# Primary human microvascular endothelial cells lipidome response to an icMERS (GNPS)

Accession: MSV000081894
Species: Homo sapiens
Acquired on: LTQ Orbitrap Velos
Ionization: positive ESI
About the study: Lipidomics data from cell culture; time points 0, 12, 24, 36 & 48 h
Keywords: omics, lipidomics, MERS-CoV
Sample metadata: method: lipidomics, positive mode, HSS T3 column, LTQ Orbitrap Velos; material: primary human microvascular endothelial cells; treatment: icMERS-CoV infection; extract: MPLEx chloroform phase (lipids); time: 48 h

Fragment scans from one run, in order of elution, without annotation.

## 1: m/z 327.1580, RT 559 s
149.068 (rel. 0.121); 205.084 (rel. 1.000); 309.191 (rel. 0.443)

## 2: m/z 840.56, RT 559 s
121.064 (rel. 0.129); 131.070 (rel. 0.137); 133.086 (rel. 1.000); 147.080 (rel. 0.132); 165.091 (rel. 0.165); 175.096 (rel. 0.114); 177.112 (rel. 0.297); 191.106 (rel. 0.071);
209.117 (rel. 0.067); 221.138 (rel. 0.061); 233.189 (rel. 0.434); 259.205 (rel. 0.093); 277.215 (rel. 0.822); 321.242 (rel. 0.096)

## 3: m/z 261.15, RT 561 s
139.062 (rel. 0.176); 149.086 (rel. 0.114); 175.138 (rel. 0.057); 177.186 (rel. 0.098); 187.083 (rel. 0.067); 191.110 (rel. 0.327); 201.209 (rel. 0.079); 203.191 (rel. 0.099);
205.124 (rel. 0.147); 215.116 (rel. 0.328); 217.200 (rel. 0.059); 219.147 (rel. 0.099); 233.174 (rel. 0.145); 243.152 (rel. 1.000)

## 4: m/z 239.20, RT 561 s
109.101 (rel. 0.120); 113.059 (rel. 0.118); 123.080 (rel. 0.082); 123.116 (rel. 0.126); 137.096 (rel. 0.069); 137.132 (rel. 0.098); 155.106 (rel. 0.068); 163.148 (rel. 0.074);
181.158 (rel. 0.121); 193.195 (rel. 0.102); 203.179 (rel. 0.077); 221.153 (rel. 0.069); 221.189 (rel. 0.215); 239.200 (rel. 1.000)

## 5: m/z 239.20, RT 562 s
109.110 (rel. 0.061); 113.106 (rel. 0.046); 137.139 (rel. 0.075); 141.118 (rel. 0.047); 151.179 (rel. 0.051); 155.168 (rel. 0.075); 165.157 (rel. 0.135); 179.158 (rel. 0.056);
181.180 (rel. 0.166); 183.151 (rel. 0.103); 193.220 (rel. 0.295); 203.194 (rel. 0.173); 221.201 (rel. 1.000)

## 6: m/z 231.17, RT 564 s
109.120 (rel. 0.494); 119.157 (rel. 0.044); 121.136 (rel. 0.057); 133.118 (rel. 0.074); 135.137 (rel. 0.574); 149.113 (rel. 0.292); 161.159 (rel. 0.348); 171.083 (rel. 0.302);
175.116 (rel. 1.000); 187.194 (rel. 0.112); 189.151 (rel. 0.466); 203.142 (rel. 0.622); 213.190 (rel. 0.444); 214.166 (rel. 0.046)

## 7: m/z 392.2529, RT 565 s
207.113 (rel. 0.058); 308.196 (rel. 1.000); 374.243 (rel. 0.402); 392.253 (rel. 0.202)

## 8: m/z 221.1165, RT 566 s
133.065 (rel. 0.012); 135.080 (rel. 0.014); 137.060 (rel. 0.066); 147.080 (rel. 0.030); 151.075 (rel. 0.044); 151.111 (rel. 0.021); 161.096 (rel. 0.014); 165.054 (rel. 0.221);
165.091 (rel. 0.030); 175.111 (rel. 0.031); 179.106 (rel. 0.087); 193.122 (rel. 0.136); 203.143 (rel. 0.030); 221.117 (rel. 1.000)

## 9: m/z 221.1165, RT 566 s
163.134 (rel. 0.066); 165.081 (rel. 1.000); 179.167 (rel. 0.072); 193.110 (rel. 0.194); 203.154 (rel. 0.396)

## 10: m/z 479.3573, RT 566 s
161.036 (rel. 0.147); 163.052 (rel. 0.294); 179.046 (rel. 0.228); 193.062 (rel. 0.594); 308.196 (rel. 0.554); 367.070 (rel. 0.049); 374.242 (rel. 0.350); 392.253 (rel. 0.771);
423.132 (rel. 1.000); 447.170 (rel. 0.058)

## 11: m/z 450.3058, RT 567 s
242.927 (rel. 0.041); 289.282 (rel. 0.041); 308.196 (rel. 1.000); 374.242 (rel. 0.398); 377.260 (rel. 0.066); 392.255 (rel. 0.259)

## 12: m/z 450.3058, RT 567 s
392.255 (rel. 1.000); 405.440 (rel. 0.046); 432.368 (rel. 0.100)

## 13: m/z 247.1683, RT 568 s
125.096 (rel. 0.035); 135.080 (rel. 0.069); 149.059 (rel. 0.091); 149.096 (rel. 0.057); 163.075 (rel. 0.039); 163.111 (rel. 0.072); 173.096 (rel. 0.038); 177.091 (rel. 0.276);
189.127 (rel. 0.034); 191.106 (rel. 0.250); 201.127 (rel. 0.065); 203.143 (rel. 0.039); 229.158 (rel. 0.160); 247.169 (rel. 1.000)

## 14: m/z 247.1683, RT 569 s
125.164 (rel. 0.075); 135.126 (rel. 0.107); 149.056 (rel. 0.180); 163.096 (rel. 0.095); 173.110 (rel. 0.049); 175.151 (rel. 0.093); 177.105 (rel. 0.522); 187.172 (rel. 0.061);
189.092 (rel. 0.186); 191.085 (rel. 0.850); 201.212 (rel. 0.068); 203.147 (rel. 0.094); 219.201 (rel. 0.130); 229.125 (rel. 1.000)

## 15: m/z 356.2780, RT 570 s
227.154 (rel. 1.000); 234.133 (rel. 0.043); 300.229 (rel. 0.060); 320.350 (rel. 0.042); 339.294 (rel. 0.660)

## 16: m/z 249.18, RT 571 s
109.096 (rel. 0.078); 127.100 (rel. 0.063); 135.085 (rel. 0.112); 149.080 (rel. 0.111); 161.161 (rel. 0.084); 163.129 (rel. 0.105); 165.197 (rel. 0.075); 175.152 (rel. 0.164);
179.099 (rel. 0.251); 189.219 (rel. 0.064); 191.139 (rel. 0.077); 193.144 (rel. 0.172); 203.129 (rel. 0.090); 231.186 (rel. 1.000)

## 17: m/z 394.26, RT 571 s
308.196 (rel. 0.150); 309.200 (rel. 0.490); 310.202 (rel. 1.000); 374.245 (rel. 0.042); 376.249 (rel. 0.770); 394.260 (rel. 0.811)

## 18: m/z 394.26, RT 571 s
309.270 (rel. 0.054); 310.221 (rel. 0.103); 374.321 (rel. 0.061); 376.308 (rel. 1.000); 377.289 (rel. 0.186)

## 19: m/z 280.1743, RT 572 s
89.072 (rel. 0.172); 123.118 (rel. 0.104); 145.070 (rel. 0.249); 146.145 (rel. 0.247); 151.074 (rel. 0.110); 205.224 (rel. 0.075); 207.147 (rel. 0.131); 208.088 (rel. 0.082);
221.185 (rel. 0.078); 223.206 (rel. 0.126); 235.266 (rel. 0.082); 245.259 (rel. 0.262); 263.232 (rel. 1.000); 264.145 (rel. 0.293)

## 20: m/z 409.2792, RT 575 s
123.130 (rel. 0.049); 140.157 (rel. 0.092); 249.013 (rel. 0.051); 293.206 (rel. 0.047); 297.221 (rel. 0.044); 321.306 (rel. 0.047); 349.312 (rel. 0.078); 351.305 (rel. 0.091);
353.377 (rel. 0.053); 363.319 (rel. 0.095); 373.292 (rel. 0.126); 377.237 (rel. 0.043); 391.320 (rel. 1.000); 392.341 (rel. 0.549)

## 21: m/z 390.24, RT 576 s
306.211 (rel. 1.000); 307.143 (rel. 0.161); 362.260 (rel. 0.051); 372.268 (rel. 0.048); 390.238 (rel. 0.112)

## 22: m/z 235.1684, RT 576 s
97.101 (rel. 0.062); 123.044 (rel. 0.051); 135.080 (rel. 0.065); 137.060 (rel. 0.060); 149.059 (rel. 0.036); 151.075 (rel. 0.153); 161.096 (rel. 0.079); 165.091 (rel. 0.234);
175.111 (rel. 0.061); 179.106 (rel. 0.163); 193.122 (rel. 0.058); 207.174 (rel. 0.058); 217.159 (rel. 0.100); 235.169 (rel. 1.000)

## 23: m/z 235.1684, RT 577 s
97.129 (rel. 0.285); 113.090 (rel. 0.122); 123.148 (rel. 0.085); 135.105 (rel. 0.205); 137.065 (rel. 0.113); 151.096 (rel. 0.351); 161.110 (rel. 0.124); 165.118 (rel. 0.710);
175.177 (rel. 0.169); 179.120 (rel. 0.469); 189.192 (rel. 0.121); 193.163 (rel. 0.178); 207.161 (rel. 0.196); 217.171 (rel. 1.000)

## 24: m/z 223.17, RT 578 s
109.149 (rel. 0.113); 111.146 (rel. 0.047); 121.141 (rel. 0.054); 123.119 (rel. 0.086); 137.154 (rel. 0.059); 139.161 (rel. 0.096); 153.100 (rel. 0.115); 163.210 (rel. 0.093);
167.085 (rel. 0.192); 177.212 (rel. 0.125); 181.219 (rel. 0.056); 187.167 (rel. 0.073); 195.183 (rel. 0.087); 205.174 (rel. 1.000)

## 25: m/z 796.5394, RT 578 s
121.064 (rel. 0.217); 131.070 (rel. 0.113); 133.086 (rel. 1.000); 147.080 (rel. 0.203); 149.096 (rel. 0.083); 165.091 (rel. 0.216); 175.096 (rel. 0.071); 177.112 (rel. 0.235);
191.106 (rel. 0.066); 209.116 (rel. 0.070); 233.189 (rel. 0.713); 259.205 (rel. 0.086); 277.215 (rel. 0.932); 409.173 (rel. 0.070)

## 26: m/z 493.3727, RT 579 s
102.127 (rel. 1.000)

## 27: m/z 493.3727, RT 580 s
375.304 (rel. 0.042); 381.345 (rel. 0.063); 392.291 (rel. 1.000); 433.349 (rel. 0.088); 435.334 (rel. 0.086); 448.246 (rel. 0.081); 475.424 (rel. 0.412); 476.358 (rel. 0.200);
484.744 (rel. 0.080)

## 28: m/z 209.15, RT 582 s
95.099 (rel. 0.058); 111.135 (rel. 0.046); 125.163 (rel. 0.143); 135.153 (rel. 0.136); 139.158 (rel. 0.169); 149.075 (rel. 0.204); 153.167 (rel. 0.172); 163.153 (rel. 0.143);
165.182 (rel. 0.098); 167.120 (rel. 0.149); 181.156 (rel. 0.117); 191.180 (rel. 1.000)

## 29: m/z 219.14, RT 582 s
121.134 (rel. 0.083); 123.163 (rel. 0.066); 131.101 (rel. 0.068); 135.106 (rel. 0.292); 145.130 (rel. 0.160); 149.085 (rel. 0.573); 159.113 (rel. 0.071); 161.151 (rel. 0.145);
163.164 (rel. 0.391); 173.163 (rel. 0.101); 191.202 (rel. 0.238); 201.200 (rel. 1.000)

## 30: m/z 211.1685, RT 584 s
95.085 (rel. 0.093); 97.101 (rel. 0.052); 109.064 (rel. 0.032); 109.101 (rel. 0.159); 123.080 (rel. 0.094); 123.117 (rel. 0.088); 127.075 (rel. 0.118); 137.096 (rel. 0.041);
141.091 (rel. 0.078); 151.111 (rel. 0.026); 155.106 (rel. 0.029); 165.163 (rel. 0.178); 193.158 (rel. 0.027); 211.169 (rel. 1.000)
